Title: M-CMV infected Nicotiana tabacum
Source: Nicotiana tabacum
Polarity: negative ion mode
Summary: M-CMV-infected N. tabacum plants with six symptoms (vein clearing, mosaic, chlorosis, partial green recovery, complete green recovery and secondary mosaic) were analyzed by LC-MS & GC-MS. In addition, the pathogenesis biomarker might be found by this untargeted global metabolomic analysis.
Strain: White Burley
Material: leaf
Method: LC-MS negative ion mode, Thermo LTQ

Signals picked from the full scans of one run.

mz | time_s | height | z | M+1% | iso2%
956.3 | 318 | 1.1e3 | - | - | -
976.5 | 318 | 7.0e2 | - | - | -
381.2 | 318 | 2.5e3 | - | - | -
358.3 | 318 | 2.1e3 | - | - | -
382.4 | 318 | 1.4e3 | - | - | -
437.7 | 318 | 5.6e2 | - | - | -
657.1 | 318 | 4.7e3 | - | - | -
398.5 | 318 | 4.5e3 | - | - | -
681.0 | 318 | 4.4e3 | 1 | 70 | 22
573.4 | 318 | 3.7e3 | - | - | -
627.7 | 318 | 2.4e3 | - | - | -
740.8 | 318 | 2.2e3 | 1 | 51 | -
698.9 | 318 | 2.0e3 | - | - | -
869.6 | 318 | 1.3e3 | - | - | -
526.6 | 318 | 1.3e3 | - | - | -
224.3 | 318 | 8.4e2 | - | - | -
867.5 | 318 | 8.1e2 | - | - | -
478.4 | 318 | 7.1e2 | - | - | -
240.4 | 318 | 5.7e2 | - | - | -
399.1 | 319 | 4.1e3 | - | - | -
225.3 | 319 | 4.1e3 | - | - | -
673.3 | 319 | 4.0e3 | - | - | -
871.3 | 319 | 3.8e3 | - | - | -
874.3 | 319 | 3.6e3 | - | - | -
674.7 | 319 | 2.2e3 | - | - | -
884.6 | 319 | 2.0e3 | - | - | -
694.9 | 319 | 1.1e3 | - | - | -
846.8 | 319 | 2.6e3 | - | - | -
560.8 | 319 | 2.0e3 | - | - | -
806.4 | 319 | 2.0e3 | - | - | -
888.2 | 319 | 1.9e3 | - | - | -
644.7 | 319 | 1.8e3 | - | - | -
169.2 | 319 | 1.7e3 | - | - | -
967.8 | 319 | 1.5e3 | - | - | -
539.6 | 319 | 1.2e3 | - | - | -
459.7 | 319 | 1.1e3 | - | - | -
768.6 | 319 | 1.0e3 | - | - | -
245.2 | 319 | 1.0e3 | - | - | -
596.4 | 320 | 1.7e3 | - | - | -
175.1 | 320 | 1.5e3 | - | - | -
479.4 | 320 | 1.0e3 | - | - | -
774.4 | 320 | 9.6e2 | - | - | -
461.5 | 320 | 9.5e2 | - | - | -
363.3 | 320 | 9.5e2 | - | - | -
992.7 | 320 | 7.5e2 | - | - | -
263.2 | 320 | 3.0e3 | - | - | -
598.3 | 320 | 2.4e3 | - | - | -
723.0 | 320 | 2.4e3 | - | - | -
305.4 | 320 | 2.3e3 | - | - | -
814.6 | 320 | 2.3e3 | - | - | -
805.5 | 320 | 2.1e3 | - | - | -
599.2 | 320 | 1.9e3 | - | - | -
264.4 | 320 | 1.6e3 | - | - | -
632.8 | 320 | 1.6e3 | - | - | -
495.4 | 320 | 1.0e3 | - | - | -
436.9 | 320 | 7.3e2 | - | - | -
845.7 | 321 | 3.3e3 | - | - | -
457.4 | 321 | 2.2e3 | - | - | -
584.2 | 321 | 2.2e3 | - | - | -
929.5 | 321 | 1.8e3 | - | - | -
585.5 | 321 | 1.7e3 | - | - | -
396.5 | 321 | 1.6e3 | - | - | -
666.9 | 321 | 1.5e3 | - | - | -
716.9 | 321 | 1.4e3 | - | - | -
725.0 | 321 | 1.2e3 | - | - | -
876.6 | 321 | 1.1e3 | - | - | -
670.9 | 321 | 1.1e3 | - | - | -
654.7 | 321 | 1.0e3 | - | - | -
620.1 | 321 | 9.3e2 | - | - | -
645.0 | 321 | 4.5e3 | - | - | -
987.9 | 321 | 3.8e3 | - | - | -
886.2 | 321 | 3.5e3 | - | - | -
592.6 | 321 | 3.4e3 | - | - | -
756.8 | 321 | 3.1e3 | 1 | 50 | -
613.5 | 321 | 2.3e3 | - | - | -
667.8 | 321 | 1.7e3 | - | - | -
739.7 | 321 | 1.6e3 | - | - | -
734.8 | 321 | 1.3e3 | - | - | -
411.5 | 322 | 1.6e3 | - | - | -
493.5 | 322 | 1.3e3 | - | - | -
606.6 | 322 | 1.2e3 | - | - | -
676.6 | 322 | 3.4e3 | - | - | -
969.3 | 322 | 3.1e3 | 1 | 76 | -
641.6 | 322 | 2.9e3 | - | - | -
813.7 | 322 | 2.5e3 | - | - | -
627.7 | 322 | 1.9e3 | - | - | -
685.6 | 322 | 1.9e3 | 1 | 67 | -
772.9 | 322 | 1.9e3 | - | - | -
983.5 | 322 | 1.8e3 | - | - | -
275.3 | 322 | 1.7e3 | - | - | -
370.5 | 322 | 1.5e3 | - | - | -
858.5 | 322 | 1.4e3 | - | - | -
174.1 | 322 | 8.4e2 | - | - | -
481.5 | 323 | 3.8e3 | 1 | 38 | -
693.5 | 323 | 2.0e3 | - | - | -
858.1 | 323 | 2.0e3 | - | - | -
848.6 | 323 | 1.6e3 | - | - | -
553.4 | 323 | 1.3e3 | - | - | -
683.6 | 323 | 4.9e3 | - | - | -
239.2 | 323 | 4.7e3 | - | - | -
354.5 | 323 | 4.5e3 | - | - | -
431.3 | 323 | 3.7e3 | - | - | -
352.4 | 323 | 3.3e3 | - | - | -
527.4 | 323 | 3.2e3 | - | - | -
379.4 | 323 | 2.7e3 | - | - | -
968.5 | 323 | 2.1e3 | - | - | -
815.7 | 323 | 1.7e3 | - | - | -
587.5 | 323 | 1.7e3 | - | - | -
342.8 | 323 | 1.7e3 | - | - | -
197.2 | 323 | 1.3e3 | - | - | -
898.4 | 323 | 9.6e2 | - | - | -
922.4 | 323 | 7.5e2 | - | - | -
392.9 | 323 | 3.8e3 | - | - | -
887.3 | 323 | 3.5e3 | - | - | -
960.5 | 323 | 2.4e3 | - | - | -
700.6 | 323 | 2.2e3 | - | - | -
884.4 | 323 | 1.8e3 | - | - | -
862.6 | 323 | 1.7e3 | - | - | -
823.7 | 323 | 1.5e3 | 1 | 75 | -
733.6 | 323 | 1.5e3 | - | - | -
865.5 | 323 | 1.3e3 | - | - | -
480.5 | 323 | 1.2e3 | - | - | -
220.3 | 323 | 1.0e3 | - | - | -
126.1 | 323 | 8.5e2 | - | - | -
351.3 | 324 | 4.3e3 | - | - | -
724.6 | 324 | 2.2e3 | - | - | -
597.6 | 324 | 1.5e3 | - | - | -
483.4 | 324 | 1.2e3 | - | - | -
531.5 | 324 | 1.1e3 | - | - | -
499.5 | 324 | 1.1e3 | - | - | -
554.9 | 324 | 3.7e3 | - | - | -
722.7 | 324 | 3.6e3 | - | - | -
609.3 | 324 | 2.5e3 | - | - | -
497.5 | 324 | 2.2e3 | - | - | -
682.8 | 324 | 2.1e3 | - | - | -
496.4 | 324 | 2.0e3 | - | - | -
392.5 | 324 | 1.8e3 | - | - | -
794.9 | 324 | 1.7e3 | - | - | -
822.7 | 324 | 1.4e3 | - | - | -
924.3 | 324 | 1.3e3 | - | - | -
796.7 | 324 | 1.3e3 | - | - | -
563.6 | 324 | 1.0e3 | - | - | -
798.9 | 324 | 8.2e2 | - | - | -
759.0 | 325 | 4.1e3 | - | - | -
861.6 | 325 | 3.0e3 | - | - | -
681.6 | 325 | 2.6e3 | - | - | -
376.1 | 325 | 1.8e3 | - | - | -
520.6 | 325 | 1.6e3 | - | - | -
469.4 | 325 | 1.4e3 | - | - | -
804.6 | 325 | 1.3e3 | - | - | -
610.6 | 325 | 1.3e3 | - | - | -
643.3 | 325 | 1.1e3 | - | - | -
756.6 | 325 | 9.6e2 | - | - | -
441.4 | 325 | 4.8e3 | - | - | -
750.8 | 325 | 3.8e3 | - | - | -
595.5 | 325 | 3.7e3 | - | - | -
770.7 | 325 | 3.3e3 | - | - | -
771.6 | 325 | 2.8e3 | - | - | -
172.4 | 325 | 2.6e3 | - | - | -
746.7 | 325 | 2.3e3 | - | - | -
726.7 | 325 | 1.5e3 | - | - | -
731.0 | 325 | 1.4e3 | - | - | -
552.6 | 325 | 1.1e3 | - | - | -
288.3 | 325 | 1.0e3 | - | - | -
98.0 | 325 | 9.3e2 | - | - | -
355.2 | 326 | 4.6e3 | - | - | -
529.4 | 326 | 3.3e3 | - | - | -
315.2 | 326 | 3.0e3 | - | - | -
423.3 | 326 | 2.6e3 | - | - | -
650.8 | 326 | 2.4e3 | - | - | -
728.7 | 326 | 2.1e3 | - | - | -
553.6 | 326 | 2.1e3 | - | - | -
810.8 | 326 | 2.1e3 | 1 | 46 | -
358.4 | 326 | 2.0e3 | - | - | -
286.4 | 326 | 1.8e3 | - | - | -
144.2 | 326 | 1.8e3 | - | - | -
781.6 | 326 | 1.6e3 | 1 | 55 | -
463.5 | 326 | 1.5e3 | - | - | -
924.9 | 326 | 1.4e3 | - | - | -
537.5 | 326 | 1.3e3 | - | - | -
944.7 | 326 | 1.3e3 | - | - | -
668.0 | 326 | 1.2e3 | - | - | -
951.3 | 326 | 1.2e3 | - | - | -
995.1 | 326 | 1.1e3 | - | - | -
681.8 | 326 | 2.6e3 | - | - | -
702.9 | 326 | 2.2e3 | - | - | -
511.5 | 326 | 2.2e3 | - | - | -
88.3 | 326 | 2.2e3 | - | - | -
956.6 | 326 | 2.0e3 | - | - | -
579.5 | 326 | 1.8e3 | - | - | -
512.5 | 326 | 1.7e3 | - | - | -
541.6 | 326 | 1.5e3 | - | - | -
130.1 | 326 | 1.3e3 | - | - | -
382.8 | 326 | 1.2e3 | - | - | -
259.3 | 326 | 1.2e3 | - | - | -
631.7 | 326 | 8.0e2 | - | - | -
602.4 | 326 | 7.3e2 | - | - | -
672.9 | 327 | 2.8e3 | - | - | -
695.7 | 327 | 3.3e3 | - | - | -
711.7 | 327 | 2.3e3 | - | - | -
